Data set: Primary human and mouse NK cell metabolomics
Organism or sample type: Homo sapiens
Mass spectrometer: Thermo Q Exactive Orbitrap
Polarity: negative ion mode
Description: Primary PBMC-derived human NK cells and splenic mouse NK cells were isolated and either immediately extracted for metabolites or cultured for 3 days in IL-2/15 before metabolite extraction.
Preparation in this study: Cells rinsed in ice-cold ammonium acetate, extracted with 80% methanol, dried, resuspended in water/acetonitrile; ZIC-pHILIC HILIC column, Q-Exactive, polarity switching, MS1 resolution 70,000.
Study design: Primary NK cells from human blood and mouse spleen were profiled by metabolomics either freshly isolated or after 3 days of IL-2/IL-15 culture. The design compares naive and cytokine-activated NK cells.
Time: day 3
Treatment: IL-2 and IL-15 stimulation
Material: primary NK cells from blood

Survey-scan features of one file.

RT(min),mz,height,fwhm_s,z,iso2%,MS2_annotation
1.58,339.198,3.8e7,9,1,8,
1.58,489.274,2.7e6,12,1,-,
1.58,473.280,2.1e6,9,1,-,
1.58,838.555,2.0e6,12,1,16,
1.58,834.525,1.5e6,12,1,-,
1.58,883.529,1.2e6,12,1,-,
1.58,465.301,1.1e6,9,-,-,
1.58,747.514,1.0e6,12,-,-,
1.58,307.193,7.5e5,9,-,-,
1.58,98.396,6.5e5,12,-,-,
1.58,337.183,5.9e5,9,-,-,
1.58,381.230,5.3e5,9,-,-,
1.58,773.529,5.3e5,12,1,-,
1.62,283.263,1.6e8,12,1,2,
1.62,311.167,9.8e7,12,1,4,
1.62,325.182,7.1e7,12,1,4,
1.62,297.151,3.8e7,12,1,4,
1.62,281.247,2.0e7,12,1,-,
1.62,885.545,1.2e7,12,1,20,
1.62,265.146,1.1e7,12,1,-,
1.62,269.247,7.5e6,9,1,-,
1.62,279.231,7.1e6,11,1,-,
1.62,293.177,3.8e6,12,-,-,
1.62,810.524,3.6e6,12,1,-,
1.62,812.540,3.4e6,12,1,13,
1.62,945.348,2.2e6,12,1,-,
1.62,267.231,2.1e6,11,1,-,
1.62,836.539,1.7e6,12,1,-,
1.62,786.525,1.6e6,12,1,-,
1.62,722.509,1.6e6,17,1,-,
1.62,309.172,1.6e6,12,-,-,
1.62,183.009,1.5e6,9,-,-,
1.62,171.101,1.4e6,12,-,-,
1.62,303.231,1.3e6,15,1,-,
1.62,788.540,1.3e6,12,1,29,
1.62,279.162,1.2e6,12,-,-,
1.62,461.113,1.2e6,9,1,-,
1.62,359.205,1.2e6,12,-,-,
1.62,353.198,9.3e5,12,-,-,
1.62,748.523,9.0e5,14,1,-,
1.62,356.261,8.9e5,12,-,-,
1.62,323.167,8.3e5,12,-,-,
1.62,857.514,7.4e5,12,1,-,
1.62,861.546,7.1e5,12,1,-,
1.62,328.229,7.1e5,9,-,-,
1.62,187.096,6.3e5,12,-,-,
1.62,277.216,5.8e5,12,-,-,
1.62,746.509,5.5e5,14,-,-,
1.62,239.091,5.3e5,12,-,-,
1.62,760.509,5.1e5,12,1,-,
1.62,556.265,5.0e5,12,-,-,
1.62,697.288,4.1e5,9,-,-,
1.62,859.528,4.1e5,12,1,-,
1.62,560.332,3.9e5,11,-,-,
1.62,433.330,3.9e5,11,-,-,
1.62,339.325,3.7e5,12,-,-,
1.62,305.247,3.4e5,11,-,-,
1.62,784.508,2.8e5,12,-,-,
1.62,213.112,2.4e5,9,-,-,
1.62,197.806,2.4e5,14,-,-,
1.67,255.231,2.8e8,11,1,1,
1.67,227.200,8.1e6,11,1,-,
1.67,241.216,8.0e6,11,1,-,
1.67,253.216,4.7e6,11,1,-,
1.67,277.143,4.2e6,8,1,-,
1.67,270.206,2.4e6,11,-,-,
1.67,766.536,2.3e6,26,1,16,
1.67,297.242,1.2e6,11,-,-,
1.67,750.540,8.8e5,26,1,15,
1.67,319.226,8.2e5,8,-,-,
1.67,269.211,6.9e5,11,-,-,
1.67,299.258,5.7e5,11,-,-,
1.67,235.169,5.6e5,14,-,-,
1.67,271.226,5.5e5,11,-,-,
1.67,295.226,5.2e5,11,-,-,
1.67,764.519,4.7e5,14,1,-,
1.67,866.550,4.1e5,14,1,-,
1.67,738.504,4.0e5,14,-,-,
1.67,742.535,2.5e5,26,-,-,
1.72,336.325,2.8e7,11,1,3,
1.72,374.243,1.8e7,11,1,3,
1.72,556.301,5.0e6,14,1,-,
1.72,199.169,3.7e6,11,-,-,
1.72,242.175,3.6e6,11,1,-,
1.72,842.550,3.4e6,14,1,-,
1.72,554.286,2.6e6,11,1,-,
1.72,818.551,2.6e6,17,1,-,
1.72,870.582,2.3e6,20,1,28,
1.72,308.294,2.0e6,11,1,-,
1.72,844.565,1.8e6,17,1,-,
1.72,792.534,1.1e6,17,1,-,
1.72,350.304,1.0e6,11,-,-,
1.72,280.263,9.9e5,11,-,-,
1.72,868.566,9.7e5,14,1,-,
1.72,248.079,8.8e5,11,-,-,
1.72,213.184,7.2e5,11,-,-,
1.72,854.587,6.4e5,17,1,-,
1.72,352.320,6.1e5,8,-,-,
1.72,185.153,5.7e5,8,-,-,
1.72,236.104,3.5e5,17,-,-,
1.72,697.353,3.4e5,8,-,-,
1.72,195.137,3.1e5,8,-,-,
1.72,269.138,2.9e5,8,-,-,
1.72,221.153,2.7e5,17,-,-,
1.72,301.216,2.5e5,11,-,-,
1.72,368.109,2.3e5,11,-,-,
1.76,528.270,1.9e7,11,1,4,
1.76,171.137,2.5e6,11,-,-,
1.76,552.270,2.4e6,11,1,-,
1.76,820.566,2.0e6,23,1,14,
1.76,846.582,1.6e6,23,1,20,
1.76,480.270,7.9e5,11,-,-,
1.76,506.286,7.5e5,11,-,-,
1.76,794.550,5.9e5,20,1,-,
1.76,504.270,5.1e5,9,-,-,
1.76,199.096,4.7e5,14,-,-,
1.76,664.416,4.6e5,11,1,-,
1.76,134.893,4.5e5,26,-,-,
1.76,526.255,4.2e5,9,-,-,
1.76,205.158,4.0e5,20,-,-,
1.76,460.171,3.5e5,11,-,-,
1.76,217.106,3.5e5,9,-,-,
1.76,169.122,3.3e5,9,-,-,
1.76,828.571,2.9e5,17,-,-,
1.76,380.109,2.7e5,9,-,-,
1.81,157.122,1.0e7,17,1,-,
1.81,249.112,3.5e6,9,-,-,
1.81,480.307,2.8e6,12,1,-,
1.81,500.275,2.5e6,12,1,-,
1.81,329.189,1.3e6,14,1,-,
1.81,226.180,1.3e6,14,1,-,
1.81,763.556,1.0e6,15,1,13,
1.81,329.232,9.2e5,14,-,-,
1.81,528.305,6.2e5,12,-,-,
1.81,599.316,4.9e5,12,-,-,
1.81,608.353,4.8e5,9,-,-,
1.81,464.312,4.7e5,9,-,-,
1.81,478.291,3.8e5,9,-,-,
1.81,594.338,3.8e5,12,-,-,
1.81,526.291,3.4e5,12,-,-,
1.81,524.275,3.4e5,12,-,-,
1.81,636.384,3.1e5,12,-,-,
1.86,584.353,7.6e6,12,1,-,
1.86,143.106,3.2e6,12,1,-,
1.86,437.265,2.3e6,12,-,-,
1.86,582.338,1.5e6,9,-,-,
1.86,165.039,4.0e5,12,-,-,
1.86,433.234,3.3e5,12,-,-,
1.91,148.951,1.7e7,12,-,-,
1.91,556.322,1.1e7,12,1,-,
1.91,242.175,5.3e6,12,1,-,
1.91,409.234,4.5e6,12,1,-,
1.91,435.249,1.2e6,12,-,-,
1.91,150.947,7.1e5,9,-,-,
1.91,494.322,5.2e5,12,-,-,
1.97,482.251,1.9e6,13,2,-,
1.97,301.119,1.6e6,10,-,-,
1.97,129.090,9.5e5,13,-,-,
1.97,347.242,9.1e5,9,-,-,
1.97,171.101,7.3e5,13,-,-,
1.97,356.170,7.1e5,9,-,-,
1.97,965.510,3.4e5,13,1,-,
1.97,350.099,2.9e5,10,-,-,
2.01,207.010,4.6e6,10,1,4,
2.01,115.075,4.1e6,13,-,-,
2.01,129.054,1.9e6,13,-,-,
2.01,157.085,1.8e6,13,-,-,
2.01,165.054,1.3e6,13,-,-,
2.01,135.043,1.2e6,13,-,-,
2.01,214.143,1.0e6,19,-,-,
2.01,143.070,2.5e5,16,-,-,
2.07,186.112,4.8e5,13,-,-,
2.07,199.005,3.0e5,26,-,-,
2.13,169.096,8.0e5,26,1,-,
2.13,170.995,3.0e5,179,-,-,
2.13,116.927,2.9e5,153,-,-,
2.18,172.990,8.2e5,13,-,-,
2.18,138.018,2.5e5,16,-,-,
2.24,91.020,6.8e5,16,1,-,
2.34,371.057,6.1e5,16,1,4,
2.50,353.047,1.4e7,19,1,4,
2.50,121.028,5.6e5,39,1,-,
2.50,375.028,4.2e5,19,1,-,
2.50,188.985,3.3e5,13,-,-,
2.61,121.039,2.6e5,16,-,-,
2.67,123.900,4.5e5,16,-,-,
2.72,114.935,5.7e5,13,-,-,
2.72,132.866,3.7e5,16,-,-,
2.72,169.832,3.0e5,16,-,-,
2.72,134.863,2.6e5,13,-,-,
2.72,130.929,2.4e5,13,-,-,
2.72,116.933,2.4e5,16,-,-,
2.99,168.065,2.3e6,16,1,-,
2.99,150.054,9.6e5,16,1,-,
2.99,137.034,2.5e5,33,1,-,
3.05,233.011,5.2e5,17,1,4,
3.10,133.990,6.6e5,26,1,4,
3.10,83.023,3.0e5,23,1,-,
3.37,134.045,2.9e5,36,1,-,
3.43,277.016,6.9e5,13,-,-,
3.49,198.087,1.1e6,30,1,-,
3.49,220.069,2.7e5,30,1,-,
3.54,87.007,3.2e5,36,1,-,
3.76,110.974,3.2e5,26,-,-,
3.86,89.023,9.3e5,9,-,-,
3.91,218.102,2.8e6,52,1,1,
3.97,190.035,4.3e5,38,1,-,
4.02,351.130,2.5e5,25,1,-,
4.07,164.070,1.3e7,25,1,-,
4.07,89.023,8.9e6,16,-,-,
4.07,166.016,2.4e6,35,1,4,
4.07,147.043,1.0e6,25,1,-,
4.18,82.952,7.1e5,23,-,-,
4.18,84.950,2.4e5,23,-,-,
4.23,135.029,3.1e6,20,1,-,
4.29,130.085,1.7e7,13,-,-,
4.29,157.011,3.2e5,20,-,-,
4.34,89.023,1.0e7,10,-,-,
4.34,292.139,3.8e5,33,1,-,
4.34,202.107,2.9e5,33,1,-,
4.62,130.085,2.6e7,33,1,-,
4.62,131.089,1.7e6,39,1,-,
4.62,281.110,2.4e5,29,1,-,
4.67,128.028,2.6e5,33,-,-,
4.72,89.023,1.3e7,49,1,1,
4.78,128.033,3.0e7,26,-,-,
4.83,231.097,5.7e5,20,1,-,
4.83,190.008,2.8e5,52,1,-,
4.89,187.040,8.8e5,29,-,-,
5.00,173.007,5.3e5,29,1,-,
5.05,142.997,6.9e5,29,1,-,
5.05,101.059,5.0e5,13,1,-,
5.05,302.050,3.8e5,26,1,-,
5.05,320.060,3.4e5,26,1,-,
5.10,148.042,7.4e5,26,1,-,
5.10,354.105,2.4e5,19,1,-,
5.16,203.081,3.2e6,23,1,1,
5.16,301.040,3.0e5,45,-,-,
5.16,128.029,2.8e5,26,-,-,
5.21,213.011,1.2e6,19,-,-,
5.21,150.015,1.0e6,55,1,-,
5.21,146.964,2.8e5,16,-,-,
5.27,128.033,2.4e8,13,1,1,
5.27,279.058,6.9e6,19,1,1,
5.27,111.018,1.7e6,10,-,-,
5.27,430.081,1.1e6,10,1,-,
5.27,152.000,9.2e5,13,-,-,
5.27,339.121,7.9e5,32,1,-,
5.27,237.090,7.4e5,10,-,-,
5.27,129.031,6.7e5,13,1,-,
5.27,278.123,5.3e5,13,-,-,
5.27,187.071,4.3e5,10,-,-,
5.27,188.091,3.7e5,13,-,-,
5.27,581.106,3.4e5,10,1,-,
5.27,227.959,2.7e5,13,-,-,
5.27,242.113,2.6e5,13,-,-,
5.32,146.044,8.8e5,10,-,-,
5.32,155.008,8.8e5,10,1,-,
5.32,256.092,5.7e5,10,-,-,
5.32,119.033,3.0e5,13,-,-,
5.38,126.903,1.2e6,10,-,-,
5.38,259.128,5.7e5,23,1,-,
5.38,137.034,2.4e5,17,-,-,
5.54,116.070,8.7e6,16,1,-,
5.54,151.024,2.0e6,16,1,2,
5.54,248.076,4.6e5,16,1,-,
5.59,173.055,2.6e5,16,1,-,
5.65,152.994,3.8e5,13,-,-,
5.70,187.096,1.0e6,22,1,-,
5.81,114.054,4.6e6,20,1,-,
5.86,105.018,2.8e5,16,-,-,
5.91,238.024,3.5e5,16,1,31,
5.91,216.097,3.4e5,16,1,-,
5.91,336.325,2.6e5,238,-,-,
5.97,180.065,2.1e7,16,1,-,
5.97,383.120,4.4e6,13,1,3,Tyrosine; C9H11NO3 [2M+Na-2H]-
5.97,202.047,1.4e6,19,1,-,
5.97,391.152,1.2e6,19,1,4,
5.97,405.102,5.6e5,19,1,-,
5.97,354.030,4.4e5,13,1,5,
5.97,163.038,4.3e5,16,1,-,
5.97,342.117,3.8e5,16,1,-,
5.97,172.956,2.7e5,58,-,-,
5.97,265.043,2.7e5,16,1,-,
5.97,594.207,2.5e5,16,1,-,
5.97,586.176,2.5e5,13,1,-,
5.97,200.022,2.4e5,13,-,-,
5.97,116.927,2.4e5,68,-,-,
6.02,170.995,1.8e6,16,1,4,
6.02,242.042,5.7e5,19,1,-,C8H8N3O6-
6.29,164.037,2.6e6,16,-,-,
6.29,290.087,2.6e5,17,1,-,
6.29,351.064,2.4e5,13,-,-,
6.35,111.018,6.3e5,19,1,-,
6.35,287.051,5.8e5,19,1,-,
6.40,94.979,1.2e6,71,-,-,
6.40,245.113,3.1e5,13,-,-,
6.40,378.149,2.9e5,26,1,-,
6.46,80.915,2.5e5,16,-,-,
6.46,78.917,2.4e5,13,-,-,
6.51,167.019,1.9e7,13,1,1,
6.51,165.039,4.6e6,16,1,1,
6.51,325.093,2.3e6,13,-,-,
6.51,279.051,1.0e6,10,-,-,
6.51,335.048,7.1e5,9,-,-,
6.51,324.096,5.9e5,13,-,-,
6.51,371.134,3.6e5,16,1,-,
6.51,173.080,3.6e5,16,-,-,
6.51,323.077,3.0e5,16,-,-,
6.51,191.054,2.6e5,13,-,-,
6.51,168.017,2.5e5,13,-,-,
6.56,135.028,2.7e7,12,1,1,
6.56,245.042,5.9e6,12,1,-,
6.56,181.070,3.3e6,19,1,1,
6.56,226.995,1.8e6,29,1,33,
6.56,239.002,6.7e5,12,-,-,
6.56,173.007,6.4e5,29,1,-,
6.56,322.093,5.7e5,12,-,-,
6.56,75.007,5.2e5,12,-,-,
6.56,142.997,4.7e5,39,1,-,
6.56,368.134,4.1e5,12,-,-,
6.56,303.000,3.5e5,12,-,-,
6.56,99.007,3.0e5,50,-,-,
6.56,170.831,2.4e5,26,-,-,
6.61,217.047,6.0e6,16,1,34,
6.61,214.047,3.8e6,16,1,34,
6.61,280.102,1.2e6,16,1,-,
6.61,285.044,9.5e5,13,-,-,
6.61,190.070,5.2e5,16,-,-,
6.61,316.078,4.8e5,13,-,-,
6.61,207.066,4.8e5,13,-,-,
6.61,208.933,4.7e5,13,-,-,
6.61,258.919,3.7e5,13,-,-,
6.61,111.007,2.8e5,26,-,-,
6.61,365.135,2.6e5,13,-,-,
6.61,232.923,2.4e5,13,-,-,
6.61,318.020,2.4e5,13,-,-,
6.66,92.926,1.5e6,19,-,-,
6.66,130.887,1.2e6,13,-,-,
6.66,246.056,1.1e6,19,1,35,
6.66,128.890,1.1e6,13,-,-,
6.66,94.923,1.0e6,19,-,-,
6.66,178.070,1.0e6,16,1,-,
6.66,196.063,6.4e5,19,1,4,
6.66,222.060,5.3e5,13,-,-,
6.66,132.885,4.6e5,13,-,-,
6.66,163.838,4.2e5,13,-,-,
6.66,258.037,4.2e5,13,-,-,
6.66,165.836,4.2e5,13,-,-,
6.66,376.099,3.7e5,19,1,37,
6.66,198.953,3.5e5,10,-,-,
6.66,146.865,3.1e5,13,-,-,
6.66,268.799,3.1e5,13,-,-,
6.66,144.868,3.1e5,13,-,-,
6.66,282.032,2.5e5,13,-,-,
6.72,215.031,6.4e7,16,1,34,
6.72,128.034,3.5e6,16,1,-,
6.72,129.018,3.2e6,16,1,-,
6.72,319.004,1.1e6,13,-,-,
6.72,283.028,1.0e6,16,-,-,
6.72,275.052,5.3e5,19,1,37,
6.72,96.968,4.8e5,19,-,-,
6.72,145.060,3.7e5,13,-,-,
6.77,89.023,1.6e6,22,-,-,
6.77,290.087,5.1e5,13,-,-,
6.77,215.022,3.8e5,13,-,-,
6.83,176.008,4.4e5,13,-,-,
6.83,403.553,3.2e5,13,-,-,
6.88,118.049,2.7e7,13,1,-,
6.88,298.113,5.9e6,13,1,-,
6.88,88.039,1.8e6,13,-,-,
6.88,101.023,1.4e6,13,-,-,
6.88,366.119,1.2e6,28,-,-,
6.88,306.098,5.9e5,13,-,-,
6.88,308.097,5.6e5,16,-,-,
6.88,74.023,4.3e5,13,-,-,
6.88,72.007,3.4e5,13,-,-,
6.93,195.049,4.2e6,15,1,-,
6.93,250.092,1.4e6,19,1,-,
6.93,160.060,9.5e5,16,1,-,
6.93,365.123,3.3e5,25,-,-,
6.93,116.927,2.6e5,31,-,-,
6.98,154.060,8.0e7,16,1,-,
6.98,165.039,1.3e7,16,1,-,
6.98,71.012,1.9e6,15,1,-,
6.98,334.124,1.1e6,16,1,-,
6.98,137.034,1.1e6,9,-,-,
6.98,110.071,1.0e6,16,-,-,
6.98,353.087,1.0e6,16,1,-,
6.98,176.042,8.1e5,15,-,-,
6.98,155.057,7.4e5,16,-,-,
6.98,331.112,5.4e5,12,-,-,
6.98,136.050,4.8e5,16,-,-,
6.98,352.091,2.4e5,16,-,-,
7.03,367.103,3.8e7,24,1,3,
7.03,366.107,9.3e6,24,-,-,
7.03,547.165,4.2e6,21,1,6,
7.03,546.167,9.3e5,21,-,-,
7.03,169.096,8.3e5,21,1,-,
7.03,359.117,6.9e5,18,-,-,
